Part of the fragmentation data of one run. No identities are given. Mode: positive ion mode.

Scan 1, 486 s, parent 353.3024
[103.0744, 16]
[138.9061, 13]
[184.9517, 15]
[307.1792, 13]
[313.2900, 15]
[327.2981, 11]
[329.8686, 8]
[330.8137, 12]
[335.2410, 13]
[337.2817, 10]
[343.2077, 5]
[347.3898, 8]
[349.3154, 12]
[351.2870, 54]
[353.2995, 100]

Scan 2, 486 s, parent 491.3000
[97.1077, 10]
[133.0829, 9]
[233.0766, 12]
[268.7430, 7]
[284.2585, 7]
[287.2079, 10]
[289.1844, 9]
[308.9595, 7]
[318.7884, 6]
[339.8549, 7]
[351.2179, 11]
[393.3365, 20]
[410.0852, 5]
[411.2744, 10]
[411.3457, 100]
[411.3970, 11]
[411.4916, 10]
[412.3447, 27]
[413.3486, 6]
[414.3448, 6]
[488.0114, 7]
[488.4199, 6]
[489.2979, 6]
[489.3778, 4]
[491.2988, 14]

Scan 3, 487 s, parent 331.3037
[99.0718, 23]
[99.1193, 9]
[113.1329, 15]
[129.0852, 25]
[149.0451, 10]
[252.2708, 3]
[253.2897, 8]
[259.2477, 17]
[284.8156, 15]
[313.2622, 4]
[313.2980, 14]
[321.8275, 24]
[331.2993, 100]

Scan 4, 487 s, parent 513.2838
[142.9395, 7]
[209.0134, 9]
[211.1002, 9]
[297.2148, 8]
[341.2016, 5]
[345.8055, 2]
[352.9724, 12]
[377.2475, 10]
[393.3348, 23]
[394.3336, 13]
[413.2476, 7]
[419.3453, 5]
[466.8226, 5]
[467.3559, 8]
[467.8946, 6]
[507.1262, 5]
[510.3382, 5]
[511.3948, 31]
[513.2849, 100]

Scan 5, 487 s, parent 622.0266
[99.0821, 9]
[126.0904, 20]
[133.0868, 15]
[147.1031, 7]
[246.9151, 8]
[284.1878, 11]
[287.9476, 8]
[311.9548, 13]
[315.0084, 8]
[324.2817, 17]
[385.7660, 8]
[395.9654, 18]
[432.3267, 11]
[439.2552, 14]
[477.9838, 31]
[521.4409, 7]
[540.0249, 24]
[544.4277, 17]
[545.3599, 8]
[545.4348, 8]
[545.7121, 8]
[552.6239, 8]
[558.0159, 15]
[593.1348, 10]
[602.9916, 8]
[607.4385, 9]
[619.4421, 18]
[622.0266, 100]

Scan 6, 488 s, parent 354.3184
[85.0521, 38]
[147.1046, 42]
[175.1126, 27]
[293.8782, 46]
[316.8150, 37]
[319.0516, 26]
[331.2973, 73]
[337.3384, 4]
[337.8348, 25]
[347.8468, 24]
[354.3219, 100]

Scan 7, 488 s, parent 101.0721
[91.0251, 16]
[101.0705, 100]

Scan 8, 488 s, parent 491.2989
[133.0893, 9]
[315.9271, 10]
[361.0334, 4]
[379.1654, 9]
[394.8344, 6]
[411.3438, 100]
[412.3472, 15]
[413.3246, 10]
[421.2269, 5]
[425.3559, 6]
[446.2540, 10]
[476.7043, 7]
[488.3343, 12]
[489.3865, 6]

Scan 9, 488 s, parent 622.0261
[117.0948, 45]
[121.1010, 46]
[164.9584, 50]
[177.1121, 55]
[181.0974, 70]
[206.8755, 37]
[245.9363, 51]
[269.9293, 30]
[296.9208, 30]
[327.1926, 30]
[332.9326, 57]
[362.0720, 34]
[366.7977, 44]
[398.9688, 44]
[423.3626, 34]
[446.7128, 55]
[451.1487, 30]
[453.3436, 31]
[529.7272, 39]
[536.3226, 31]
[539.9929, 37]
[543.4159, 99]
[544.4199, 100]
[558.0419, 41]
[588.0258, 71]
[604.6759, 39]
[617.1241, 63]
[620.2838, 30]

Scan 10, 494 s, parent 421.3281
[107.0836, 8]
[187.1311, 8]
[195.8295, 2]
[239.2327, 3]
[240.9229, 9]
[253.1460, 12]
[274.8318, 14]
[283.1782, 13]
[294.0300, 3]
[299.1649, 8]
[302.8353, 8]
[308.9020, 9]
[397.2166, 10]
[419.2459, 6]
[421.3232, 100]

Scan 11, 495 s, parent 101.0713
[101.0699, 100]
[101.1034, 16]

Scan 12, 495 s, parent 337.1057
[208.1818, 5]
[319.9439, 6]
[329.8889, 8]
[334.1909, 6]
[337.1026, 100]

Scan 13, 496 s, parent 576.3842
[113.1306, 5]
[118.0952, 4]
[133.0837, 8]
[135.0885, 5]
[144.0753, 8]
[175.0916, 4]
[181.1379, 4]
[195.1169, 8]
[210.1161, 6]
[232.1271, 6]
[233.0772, 7]
[261.1241, 6]
[305.1516, 4]
[313.2739, 5]
[347.2312, 4]
[371.2287, 6]
[421.2419, 5]
[471.3290, 5]
[475.3165, 7]
[507.2827, 4]
[513.4164, 4]
[550.7997, 6]
[565.3901, 8]
[566.0488, 4]
[573.0099, 4]
[573.8953, 8]
[574.4216, 5]
[576.3849, 100]

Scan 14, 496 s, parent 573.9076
[82.9429, 34]
[89.0596, 72]
[133.0857, 39]
[136.0753, 34]
[199.0922, 47]
[233.1847, 43]
[339.0543, 35]
[341.3474, 29]
[363.3757, 34]
[373.7144, 51]
[411.9373, 36]
[429.3298, 88]
[442.3232, 29]
[459.7611, 47]
[471.3310, 100]
[485.3554, 47]
[508.2888, 47]
[511.9307, 52]
[518.6985, 29]
[527.9951, 33]
[537.9921, 64]
[538.0285, 64]
[539.5999, 29]
[565.3940, 93]
[566.3952, 60]
[567.9758, 32]
[569.3065, 47]
[573.9066, 59]

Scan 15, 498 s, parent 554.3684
[81.0693, 7]
[89.0601, 5]
[115.9656, 8]
[128.0798, 6]
[133.0911, 9]
[133.9785, 6]
[211.1345, 5]
[215.0908, 9]
[218.9348, 6]
[233.9475, 5]
[265.1494, 5]
[321.9374, 5]
[331.1706, 5]
[358.2761, 8]
[371.0875, 6]
[390.2325, 9]
[393.2893, 6]
[402.8053, 7]
[410.9629, 5]
[422.2405, 7]
[439.7852, 5]
[529.0204, 8]
[530.6380, 7]
[537.5145, 10]
[538.4964, 7]
[551.6375, 5]
[551.9319, 8]
[554.3725, 100]

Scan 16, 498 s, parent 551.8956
[85.0991, 31]
[89.0588, 54]
[117.9618, 82]
[133.0862, 36]
[175.0994, 43]
[238.9649, 50]
[243.9243, 35]
[247.9290, 48]
[345.2607, 31]
[369.9158, 43]
[421.2452, 32]
[423.8084, 49]
[433.9337, 35]
[435.2336, 47]
[466.2860, 33]
[472.2943, 35]
[474.7889, 51]
[481.0081, 51]
[481.9858, 54]
[483.3477, 35]
[527.9957, 100]
[532.1345, 35]
[536.9974, 69]
[538.4948, 42]
[543.3896, 88]
[543.8792, 32]
[545.9571, 39]
[551.8983, 58]

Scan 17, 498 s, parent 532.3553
[135.0967, 6]
[177.1156, 10]
[184.8861, 11]
[210.1166, 7]
[213.8130, 6]
[279.1510, 7]
[327.2045, 8]
[338.1277, 9]
[338.8077, 8]
[339.4002, 6]
[341.3351, 9]
[362.3073, 8]
[371.8099, 9]
[441.7411, 7]
[455.3695, 9]
[456.3921, 7]
[459.2846, 7]
[459.4883, 13]
[477.3129, 9]
[480.2563, 4]
[514.4202, 8]
[529.3988, 6]
[530.2310, 6]
[530.3657, 10]
[530.4182, 9]
[532.3547, 100]

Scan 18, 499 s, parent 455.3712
[128.9846, 7]
[217.0567, 8]
[231.1322, 8]
[254.2454, 7]
[255.1507, 10]
[302.8274, 7]
[388.8763, 6]
[389.0142, 2]
[413.2760, 7]
[422.0786, 7]
[455.3720, 100]

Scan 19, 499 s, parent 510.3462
[89.0587, 10]
[99.0692, 13]
[147.1144, 7]
[166.0914, 19]
[176.0753, 11]
[177.1110, 10]
[229.1094, 9]
[250.1483, 7]
[254.1416, 18]
[265.1855, 13]
[277.2087, 12]
[281.1300, 10]
[281.1912, 8]
[284.1840, 10]
[322.9013, 13]
[378.8174, 8]
[380.2766, 17]
[394.2271, 16]
[404.7415, 10]
[416.8288, 16]
[421.2337, 9]
[429.2965, 13]
[487.3175, 10]
[499.8717, 13]
[507.3408, 10]
[507.5007, 12]
[508.3849, 11]
[510.3498, 100]

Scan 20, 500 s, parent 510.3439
[89.0569, 13]
[103.0746, 20]
[162.9040, 15]
[177.1130, 9]
[188.0770, 15]
[197.1259, 4]
[253.2892, 14]
[288.9629, 9]
[371.1561, 8]
[373.2121, 16]
[407.9320, 17]
[412.7208, 14]
[433.3891, 10]
[437.2393, 29]
[452.4973, 12]
[477.8388, 5]
[500.0014, 26]
[504.2101, 4]
[508.3699, 22]
[510.3466, 100]

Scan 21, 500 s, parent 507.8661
[113.1338, 78]
[133.0902, 100]
[163.0782, 71]
[203.1774, 79]
[209.1915, 84]
[223.2067, 34]
[242.9781, 52]
[243.1135, 43]
[247.9311, 33]
[253.1564, 76]
[276.1584, 59]
[283.1731, 53]
[336.9790, 99]
[341.3528, 26]
[347.9795, 57]
[373.7102, 67]
[377.2149, 46]
[394.2117, 56]
[412.7791, 100]
[438.2444, 84]
[445.2895, 35]
[447.7202, 49]
[463.8036, 50]
[488.3792, 48]
[499.3542, 51]
[499.8485, 27]
[505.3282, 38]

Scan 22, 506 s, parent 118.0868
[107.5202, 19]
[118.0854, 100]

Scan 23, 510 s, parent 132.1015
[86.0966, 100]
[101.0115, 43]
[109.0169, 31]
[111.0208, 40]
[112.0203, 32]
[115.9617, 73]
[116.9731, 39]
[128.9648, 37]
[132.1002, 87]

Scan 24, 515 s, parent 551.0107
[103.0884, 15]
[167.0119, 11]
[215.2044, 19]
[240.2423, 13]
[250.2543, 14]
[259.9422, 19]
[311.2577, 14]
[327.3041, 19]
[366.1420, 12]
[398.8358, 10]
[413.2780, 11]
[462.7981, 12]
[469.3868, 100]
[470.3995, 48]
[471.3951, 12]
[473.9435, 12]
[503.3394, 18]
[504.3380, 12]
[527.9999, 10]
[528.9898, 16]
[529.1221, 14]
[536.9994, 28]
[537.4943, 16]
[538.4974, 15]
[539.4887, 12]
[539.5419, 18]
[549.3326, 14]
[549.4201, 22]

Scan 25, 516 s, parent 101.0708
[88.0238, 14]
[101.0719, 100]

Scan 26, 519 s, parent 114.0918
[114.0715, 14]
[114.0909, 100]
[114.1627, 4]

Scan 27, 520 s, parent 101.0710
[100.0740, 9]
[101.0729, 100]
[101.4360, 3]

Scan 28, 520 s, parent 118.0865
[118.0855, 100]
[118.1215, 27]

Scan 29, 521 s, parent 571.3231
[83.0910, 5]
[99.0797, 6]
[133.9811, 6]
[135.0054, 7]
[151.9798, 4]
[174.1635, 4]
[183.1033, 7]
[215.1801, 5]
[232.9148, 3]
[284.2743, 4]
[290.9184, 4]
[300.0624, 4]
[317.1638, 4]
[318.1904, 4]
[349.3116, 6]
[389.1930, 3]
[396.2930, 3]
[403.3494, 3]
[409.3172, 4]
[435.8791, 5]
[451.3861, 20]
[452.3079, 3]
[452.3682, 8]
[452.3983, 8]
[510.3471, 3]
[511.3786, 5]
[568.5775, 3]
[571.3257, 100]

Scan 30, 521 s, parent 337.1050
[169.0891, 100]
[228.8892, 56]
[249.9880, 68]

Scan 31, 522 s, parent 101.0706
[100.0725, 10]
[100.1124, 25]
[101.0704, 100]
[101.2019, 2]

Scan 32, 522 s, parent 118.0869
[109.5180, 37]
[118.0875, 100]

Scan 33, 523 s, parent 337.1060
[101.0587, 13]
[132.9866, 12]
[158.0184, 11]
[199.0886, 3]
[275.0502, 9]
[276.1665, 7]
[314.8714, 2]
[321.3207, 9]
[335.1812, 9]
[337.1044, 100]

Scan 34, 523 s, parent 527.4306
[101.0737, 1]
[158.9630, 3]
[188.9064, 4]
[190.9033, 20]
[191.1038, 1]
[191.8989, 5]
[208.9092, 7]
[209.9118, 3]
[247.8340, 2]
[261.1145, 2]
[313.0632, 1]
[342.7624, 2]
[412.7480, 2]
[442.0465, 2]
[447.4120, 3]
[448.4120, 2]
[460.7560, 2]
[466.9744, 3]
[493.3008, 2]
[509.4142, 3]
[525.2379, 1]
[525.2814, 4]
[525.3976, 2]
[527.4288, 100]

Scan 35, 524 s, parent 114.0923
[114.0230, 29]
[114.0536, 13]
[114.0916, 100]
[114.1227, 25]

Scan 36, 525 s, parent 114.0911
[113.8627, 3]
[114.0541, 10]
[114.0907, 100]

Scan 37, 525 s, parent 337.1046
[144.0827, 4]
[165.0750, 20]
[188.0596, 16]
[243.0498, 16]
[295.1228, 15]
[319.2738, 18]
[321.3074, 19]
[337.1072, 100]

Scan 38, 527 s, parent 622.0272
[131.1050, 12]
[161.1294, 7]
[224.9828, 8]
[248.9720, 8]
[261.9470, 11]
[262.1933, 11]
[267.9479, 6]
[270.2468, 7]
[283.2607, 6]
[284.8073, 8]
[287.9525, 8]
[299.2978, 5]
[301.1567, 5]
[302.8255, 7]
[302.8625, 7]
[337.3753, 12]
[351.9663, 6]
[403.2923, 7]
[412.9759, 6]
[455.9870, 11]
[473.4744, 10]
[477.9875, 11]
[482.3589, 5]
[540.0177, 10]
[543.4264, 5]
[601.4958, 8]
[618.8960, 7]
[622.0284, 100]

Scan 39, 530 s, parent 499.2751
[130.1603, 10]
[159.1478, 9]
[189.1621, 7]
[190.9624, 5]
[219.2064, 6]
[237.2292, 9]
[284.8087, 9]
[320.8319, 5]
[334.1293, 7]
[343.8042, 6]
[375.2197, 5]
[424.2433, 6]
[432.3173, 7]
[433.0120, 6]
[479.2708, 9]
[482.6964, 7]
[492.3923, 4]
[493.4236, 3]
[496.4044, 6]
[497.1290, 5]
[497.3828, 5]
[499.2763, 100]

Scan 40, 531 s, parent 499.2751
[81.0286, 16]
[162.8976, 12]
[191.2162, 18]
[257.1911, 10]
[264.1010, 18]
[267.2691, 19]
[382.7651, 7]
[385.2743, 11]
[497.3181, 16]
[499.2722, 100]

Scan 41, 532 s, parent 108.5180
[108.7012, 100]

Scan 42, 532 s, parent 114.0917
[113.0993, 11]
[114.0565, 11]
[114.0930, 100]
[114.2044, 2]

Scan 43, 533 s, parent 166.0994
[123.0935, 15]
[125.0825, 14]
[148.0860, 15]
[149.0682, 11]
[166.1013, 100]

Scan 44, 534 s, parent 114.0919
[114.0920, 100]
[114.1127, 25]
[114.3066, 5]

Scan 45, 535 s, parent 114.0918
[113.0724, 11]
[114.0302, 19]
[114.0911, 100]
[114.1073, 24]

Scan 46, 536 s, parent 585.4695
[80.9475, 8]
[87.0434, 4]
[113.0590, 7]
[183.2116, 4]
[208.0235, 1]
[229.0054, 5]
[241.8907, 5]
[250.8538, 2]
[276.1718, 4]
[283.2757, 4]
[350.7357, 3]
[444.4722, 1]
[452.7170, 3]
[464.3724, 3]
[506.3503, 4]
[517.3605, 4]
[537.5140, 4]
[582.4305, 3]
[583.2872, 1]
[583.4738, 3]
[585.4684, 100]

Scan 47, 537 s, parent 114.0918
[97.0651, 12]
[114.0911, 100]

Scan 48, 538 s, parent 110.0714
[99.5121, 16]
[108.5145, 2]
[110.0711, 100]

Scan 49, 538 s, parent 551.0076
[115.9603, 30]
[214.2228, 21]
[219.0920, 30]
[219.2010, 26]
[229.1877, 17]
[246.8721, 27]
[249.0306, 26]
[299.3031, 24]
[299.9289, 21]
[315.9411, 19]
[326.1293, 26]
[363.1682, 19]
[364.1625, 20]
[382.7449, 18]
[397.0808, 25]
[420.2300, 22]
[472.9878, 35]
[475.2820, 17]
[497.2779, 100]
[498.2824, 33]
[537.5043, 43]
[537.9991, 36]
[538.9821, 43]
[539.9835, 41]
[547.4608, 17]
[548.1333, 36]
[548.6445, 20]
[549.4754, 26]

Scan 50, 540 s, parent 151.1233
[118.9604, 41]
[133.9769, 47]
[151.1234, 100]

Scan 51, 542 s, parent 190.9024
[125.0744, 82]
[133.9266, 62]
[190.9016, 100]

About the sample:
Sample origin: Homo sapiens
Acquired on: maXis
Sample: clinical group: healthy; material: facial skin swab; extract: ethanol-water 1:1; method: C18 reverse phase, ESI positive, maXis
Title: Shiseido skin samples
